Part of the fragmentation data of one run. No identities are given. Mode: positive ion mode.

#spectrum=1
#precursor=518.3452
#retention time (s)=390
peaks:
104.107  29%; 105.140  3%; 107.967  5%; 158.962  3%; 176.994  4%; 184.075  4%; 210.860  3%; 410.467  3%; 414.193  3%; 415.259  8%
459.285  100%; 459.377  3%; 460.286  26%; 461.287  12%

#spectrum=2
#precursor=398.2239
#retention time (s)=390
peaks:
98.093  14%; 125.131  15%; 142.940  14%; 148.003  100%; 149.010  31%; 150.000  17%; 188.921  17%; 203.067  15%; 211.951  18%; 283.274  20%
298.167  15%; 331.233  15%; 375.145  16%; 396.308  43%

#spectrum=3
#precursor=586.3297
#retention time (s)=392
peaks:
104.108  64%; 104.127  10%; 158.963  10%; 184.070  12%; 198.000  9%; 315.181  10%; 437.241  24%; 459.284  100%; 459.341  11%; 460.296  15%
501.223  8%; 518.359  65%; 519.360  22%; 520.371  13%

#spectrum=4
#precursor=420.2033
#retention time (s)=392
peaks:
121.099  21%; 146.982  98%; 203.044  62%; 205.052  28%; 219.145  27%; 221.058  100%; 222.056  32%; 229.159  22%; 237.148  21%; 296.161  28%
321.145  22%; 322.148  23%; 362.143  23%; 418.209  23%

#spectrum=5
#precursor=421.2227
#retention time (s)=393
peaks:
92.026  10%; 113.002  11%; 141.089  15%; 146.983  70%; 147.982  10%; 164.993  10%; 203.046  24%; 221.055  73%; 232.096  12%; 265.089  12%
274.055  10%; 321.144  100%; 321.258  14%; 359.110  11%

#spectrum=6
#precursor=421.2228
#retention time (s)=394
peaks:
120.963  16%; 125.007  16%; 134.066  15%; 146.982  61%; 203.045  58%; 221.054  88%; 241.185  16%; 270.064  17%; 321.143  100%; 322.161  19%
323.158  16%; 341.309  15%; 393.153  15%; 421.227  25%

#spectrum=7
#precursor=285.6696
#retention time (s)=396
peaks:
104.107  100%; 112.989  41%; 148.120  31%; 149.037  32%; 158.040  28%; 166.037  27%; 180.954  39%; 184.073  97%; 194.142  25%; 223.005  28%
223.106  25%; 236.980  37%; 240.038  25%; 277.177  24%

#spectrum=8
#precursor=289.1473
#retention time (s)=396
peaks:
104.106  100%; 105.107  23%; 112.990  61%; 118.920  18%; 124.996  34%; 136.930  60%; 154.941  29%; 162.945  65%; 180.956  22%; 184.073  58%
192.958  21%; 210.967  33%; 228.974  21%; 241.008  22%

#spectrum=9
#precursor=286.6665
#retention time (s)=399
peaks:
104.108  99%; 112.991  57%; 154.940  54%; 158.033  70%; 162.949  49%; 184.073  100%; 185.074  46%; 192.955  69%; 208.000  45%; 210.970  62%
222.019  48%; 226.018  71%; 268.174  38%; 284.337  41%

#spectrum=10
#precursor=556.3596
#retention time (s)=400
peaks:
104.107  100%; 165.025  16%; 200.954  15%; 222.015  20%; 244.946  15%; 299.181  16%; 300.177  15%; 338.297  18%; 471.281  22%; 485.328  15%
497.303  33%; 498.306  15%; 500.327  18%; 553.369  22%

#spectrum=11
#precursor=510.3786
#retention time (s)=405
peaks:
100.114  9%; 104.106  100%; 105.111  18%; 140.986  7%; 158.965  7%; 166.065  11%; 168.082  8%; 184.073  56%; 199.037  17%; 220.931  7%
270.316  14%; 327.258  8%; 487.246  7%; 508.376  15%

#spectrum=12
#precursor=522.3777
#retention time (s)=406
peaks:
98.981  12%; 104.108  72%; 105.108  14%; 106.112  14%; 124.999  28%; 184.073  100%; 204.081  13%; 207.126  13%; 228.181  11%; 461.285  12%
488.293  12%; 506.354  20%; 508.377  13%; 520.376  19%

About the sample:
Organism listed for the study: Scleractinia
MS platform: maXis
Preparation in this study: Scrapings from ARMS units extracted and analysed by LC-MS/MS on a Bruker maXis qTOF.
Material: ARMS unit scrapings
Setting: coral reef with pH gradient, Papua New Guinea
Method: maXis qTOF LC-MS
Project: Papua New Guinea pH gradient ARMS
Tags: marine, coral, ARMS
MassIVE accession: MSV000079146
